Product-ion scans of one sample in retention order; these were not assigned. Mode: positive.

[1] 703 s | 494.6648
MZ = 227.055, 247.278, 294.933, 317.039, 358.318, 363.087, 453.987, 491.541, 492.740, 492.772
Height = 999, 106, 110, 102, 120, 130, 148, 114, 114, 171

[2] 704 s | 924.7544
MZ = 227.054, 537.471, 538.476, 581.545, 593.552, 613.522, 645.562, 921.012, 922.015, 922.433
Height = 430, 999, 451, 345, 349, 495, 639, 731, 478, 576

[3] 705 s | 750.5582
MZ = 693.663, 694.668, 709.704, 710.709, 711.706, 712.707, 713.711, 747.189
Height = 63, 40, 999, 487, 545, 187, 58, 52

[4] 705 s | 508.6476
MZ = 217.141, 243.228, 301.988, 307.035, 371.328, 375.094, 395.142, 439.353, 492.700, 493.770
Height = 571, 999, 594, 701, 654, 594, 618, 583, 689, 761

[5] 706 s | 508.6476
MZ = 142.120, 244.057, 253.795, 293.088, 366.721, 371.325, 398.039, 492.769, 493.775, 504.986
Height = 404, 404, 414, 404, 404, 676, 474, 999, 746, 414

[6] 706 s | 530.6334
MZ = 157.063, 227.053, 227.086, 251.223, 258.081, 355.424, 482.489, 518.825, 527.607, 528.781
Height = 197, 999, 181, 243, 193, 201, 189, 177, 201, 324

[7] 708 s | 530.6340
MZ = 123.081, 171.134, 182.135, 227.057, 296.074, 340.326, 364.095, 497.024, 528.789, 530.627
Height = 333, 355, 492, 999, 355, 347, 376, 319, 333, 405

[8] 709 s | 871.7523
MZ = 533.497, 534.500, 535.497, 592.538, 593.545, 594.548, 595.549
Height = 431, 150, 47, 370, 999, 336, 66

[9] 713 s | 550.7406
MZ = 158.175, 173.223, 479.375, 492.771, 493.778, 501.542, 508.706, 508.777, 509.782, 547.632
Height = 108, 121, 89, 221, 168, 94, 98, 999, 134, 179

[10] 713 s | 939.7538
MZ = 514.463, 537.465, 553.468, 558.472, 629.521, 630.523, 631.525, 659.578, 661.564, 938.010
Height = 187, 154, 121, 107, 999, 368, 112, 152, 116, 289

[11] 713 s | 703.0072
MZ = 159.033, 227.054, 349.403, 363.089, 431.109, 499.135, 567.142, 699.309, 699.756, 699.805
Height = 392, 999, 99, 235, 696, 256, 228, 127, 145, 122

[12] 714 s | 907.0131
MZ = 227.053, 295.072, 363.090, 559.496, 592.525, 635.173, 636.173, 703.177, 771.196, 903.001
Height = 999, 138, 299, 144, 157, 204, 191, 253, 230, 181

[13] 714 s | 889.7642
MZ = 539.485, 540.486, 551.517, 591.523, 592.529, 608.536, 609.544, 610.549, 612.562, 887.977
Height = 999, 326, 106, 130, 93, 94, 148, 126, 101, 119

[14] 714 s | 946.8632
MZ = 227.055, 431.104, 438.700, 439.698, 563.602, 618.652, 619.653, 629.524, 632.672, 803.906
Height = 155, 135, 411, 195, 144, 999, 280, 273, 190, 140

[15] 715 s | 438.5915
MZ = 79.892, 157.023, 193.207, 253.981, 305.292, 333.810, 370.189, 371.329
Height = 912, 999, 825, 803, 977, 912, 977, 803

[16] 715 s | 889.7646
MZ = 538.480, 539.486, 540.487, 591.525, 609.549, 610.552, 611.559, 612.565, 887.960, 888.009
Height = 144, 999, 331, 146, 145, 152, 211, 150, 272, 165

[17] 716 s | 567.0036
MZ = 159.035, 227.054, 295.074, 296.073, 363.088, 364.097, 365.103, 431.107, 520.819, 530.763
Height = 362, 999, 123, 121, 716, 106, 103, 789, 133, 141

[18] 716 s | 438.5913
MZ = 124.001, 136.064, 147.047, 149.097, 186.966, 254.282, 369.374, 371.329, 371.369, 436.407
Height = 719, 754, 754, 701, 754, 807, 736, 701, 946, 999

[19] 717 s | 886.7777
MZ = 244.047, 591.523, 592.529, 608.543, 609.539, 611.556, 612.550, 632.672, 857.947, 869.947
Height = 462, 999, 641, 487, 801, 666, 487, 345, 370, 401

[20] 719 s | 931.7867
MZ = 503.474, 565.499, 566.505, 566.542, 593.545, 594.547, 607.530, 608.536, 653.593, 654.598
Height = 537, 999, 324, 412, 995, 482, 600, 385, 848, 358

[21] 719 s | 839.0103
MZ = 159.034, 227.053, 363.091, 431.107, 499.130, 503.471, 567.147, 635.161, 703.183, 771.196
Height = 300, 999, 289, 287, 243, 235, 507, 276, 316, 195

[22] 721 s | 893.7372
MZ = 224.269, 227.054, 539.485, 540.490, 541.489, 596.657, 611.563, 889.985, 890.985, 892.001
Height = 226, 209, 999, 330, 131, 118, 173, 348, 213, 188

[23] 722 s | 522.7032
MZ = 227.056, 246.288, 333.142, 372.410, 390.136, 431.102, 464.721, 502.194, 519.495, 520.819
Height = 373, 269, 316, 285, 300, 305, 373, 269, 274, 999

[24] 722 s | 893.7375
MZ = 227.053, 539.485, 540.488, 541.493, 551.515, 579.526, 611.559, 863.965, 889.988, 890.993
Height = 260, 999, 416, 189, 146, 138, 175, 171, 211, 173

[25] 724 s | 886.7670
MZ = 227.054, 363.095, 565.512, 591.526, 592.539, 609.548, 610.555, 720.182, 869.947, 871.967
Height = 682, 360, 341, 999, 360, 838, 511, 350, 492, 383

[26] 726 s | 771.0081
MZ = 59.950, 128.046, 159.037, 227.053, 264.253, 363.088, 431.107, 499.130, 567.142, 635.157
Height = 168, 124, 301, 999, 140, 424, 509, 500, 378, 184

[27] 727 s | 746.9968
MZ = 163.183, 237.242, 334.210, 363.093, 415.419, 709.700, 710.698, 743.915, 745.074, 745.172
Height = 77, 72, 74, 114, 74, 999, 457, 74, 117, 157

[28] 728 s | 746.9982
MZ = 227.055, 246.044, 333.218, 431.116, 494.791, 709.700, 710.704, 711.696, 745.069, 745.166
Height = 248, 120, 109, 131, 177, 999, 390, 208, 221, 155

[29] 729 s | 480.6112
MZ = 175.023, 227.278, 277.248, 402.475, 413.458, 445.054, 460.479, 464.740, 478.505, 478.710
Height = 920, 783, 764, 764, 744, 862, 705, 705, 881, 999

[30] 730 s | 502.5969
MZ = 228.069, 247.145, 247.251, 349.323, 364.106, 387.021, 389.039, 445.197, 499.583, 500.749
Height = 541, 529, 740, 588, 541, 494, 517, 517, 776, 999

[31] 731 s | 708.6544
MZ = 439.403, 495.492, 496.495, 551.580, 552.577, 607.668, 608.683, 663.755, 664.760, 665.761
Height = 469, 999, 300, 538, 114, 131, 105, 332, 239, 159

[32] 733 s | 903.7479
MZ = 159.036, 227.056, 363.091, 567.142, 591.537, 635.172, 771.201, 826.921, 885.960, 886.969
Height = 263, 999, 298, 216, 397, 319, 212, 218, 457, 291

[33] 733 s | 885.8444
MZ = 227.055, 390.477, 391.477, 504.600, 591.536, 609.557, 611.568, 612.576, 633.678, 869.957
Height = 999, 696, 514, 519, 911, 940, 460, 460, 441, 490

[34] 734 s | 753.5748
MZ = 227.055, 618.395, 685.756, 686.756, 687.760, 695.690, 709.710, 710.717, 711.713, 713.726
Height = 140, 66, 999, 362, 329, 95, 229, 102, 379, 93

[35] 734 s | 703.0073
MZ = 159.039, 227.055, 363.096, 431.114, 439.409, 495.496, 499.135, 551.584, 567.154, 663.763
Height = 712, 999, 315, 779, 199, 537, 281, 254, 206, 494

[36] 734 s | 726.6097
MZ = 685.758, 686.761, 687.763
Height = 999, 454, 121

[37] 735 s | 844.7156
MZ = 183.172, 227.058, 503.476, 504.482, 521.488, 564.522, 565.506, 566.513, 733.826, 842.445
Height = 190, 187, 967, 160, 194, 160, 999, 294, 162, 222

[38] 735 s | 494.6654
MZ = 159.037, 227.055, 302.040, 325.016, 363.092, 433.460, 450.710, 453.075, 492.004, 492.781
Height = 185, 999, 94, 88, 147, 88, 98, 92, 112, 92

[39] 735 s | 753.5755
MZ = 497.556, 685.758, 686.759, 687.769, 709.716, 710.719, 711.711, 712.716, 751.880, 751.926
Height = 151, 999, 330, 139, 398, 209, 246, 133, 172, 102

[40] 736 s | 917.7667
MZ = 503.483, 552.534, 565.512, 566.514, 579.533, 580.540, 607.540, 639.582, 640.587, 885.974
Height = 207, 235, 358, 191, 999, 331, 548, 665, 240, 245

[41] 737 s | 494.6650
MZ = 156.993, 159.039, 191.002, 217.022, 227.058, 264.889, 295.066, 363.095, 404.305, 492.785
Height = 223, 351, 205, 228, 999, 210, 192, 388, 196, 196

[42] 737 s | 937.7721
MZ = 227.057, 277.307, 537.480, 538.484, 539.483, 613.531, 614.532, 629.536, 630.536, 659.593
Height = 205, 257, 999, 413, 244, 389, 166, 523, 201, 445

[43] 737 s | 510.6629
MZ = 203.901, 227.056, 243.035, 258.949, 407.127, 441.981, 492.777, 507.572, 508.535, 508.784
Height = 73, 116, 95, 83, 83, 81, 99, 105, 73, 999

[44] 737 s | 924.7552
MZ = 263.248, 537.483, 538.480, 581.550, 593.559, 613.529, 645.574, 646.572, 921.009, 922.449
Height = 477, 999, 257, 250, 284, 371, 632, 378, 275, 373

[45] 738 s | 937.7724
MZ = 227.056, 277.307, 363.097, 537.480, 538.482, 613.533, 629.535, 630.539, 659.594, 934.039
Height = 220, 157, 150, 999, 388, 465, 323, 148, 497, 263

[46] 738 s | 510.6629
MZ = 135.123, 159.039, 441.433, 472.126, 492.780, 507.539, 507.578, 508.510, 508.787, 508.813
Height = 85, 120, 74, 85, 151, 79, 137, 88, 795, 999

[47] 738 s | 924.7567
MZ = 227.060, 537.476, 538.483, 539.489, 592.550, 593.550, 613.528, 645.568, 921.014, 922.441
Height = 341, 999, 539, 298, 292, 490, 422, 658, 358, 507

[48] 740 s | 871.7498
MZ = 159.037, 227.057, 499.140, 533.508, 534.513, 592.550, 593.555, 594.558, 595.567, 618.678
Height = 218, 529, 220, 508, 256, 220, 999, 338, 308, 182

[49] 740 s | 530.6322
MZ = 100.125, 133.120, 159.036, 160.042, 227.058, 363.150, 481.751, 483.789, 527.567, 528.800
Height = 218, 200, 413, 209, 999, 209, 250, 195, 218, 450

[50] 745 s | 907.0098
MZ = 227.003, 363.009, 431.010, 499.022, 567.021, 587.363, 635.024, 703.029, 771.030, 903.784
Height = 999, 440, 390, 234, 355, 169, 473, 409, 466, 246

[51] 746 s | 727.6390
MZ = 227.005, 236.296, 249.968, 359.292, 685.594, 686.598, 687.589, 703.014, 725.740, 727.649
Height = 101, 56, 60, 61, 999, 428, 55, 62, 62, 280

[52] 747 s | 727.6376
MZ = 151.075, 191.104, 226.945, 253.873, 559.522, 592.804, 685.433, 686.438, 687.446, 725.039
Height = 74, 71, 75, 78, 80, 86, 999, 938, 160, 72

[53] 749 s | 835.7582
MZ = 158.962, 216.925, 218.919, 226.951, 362.921, 430.913, 566.889, 634.880, 635.883, 702.862
Height = 457, 208, 180, 999, 295, 481, 496, 223, 195, 912

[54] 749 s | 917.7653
MZ = 552.271, 565.240, 579.259, 580.263, 591.257, 592.261, 607.252, 639.279, 885.551, 915.602
Height = 321, 464, 527, 423, 712, 291, 426, 517, 255, 999

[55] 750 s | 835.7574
MZ = 158.962, 226.950, 362.923, 430.912, 498.898, 566.882, 581.242, 634.875, 702.863, 770.847
Height = 346, 999, 335, 370, 90, 189, 99, 143, 217, 99

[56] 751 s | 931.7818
MZ = 226.996, 537.334, 565.358, 593.395, 607.370, 613.364, 653.431, 654.433, 659.414, 931.782
Height = 287, 999, 350, 302, 238, 636, 325, 152, 336, 514

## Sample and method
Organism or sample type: Cyanobacteria
Acquired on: maXis
Preparation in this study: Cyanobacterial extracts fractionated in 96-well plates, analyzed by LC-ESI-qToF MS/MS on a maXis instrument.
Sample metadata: method: LC-ESI-qToF MS/MS, maXis
Study: Cyanobacteria
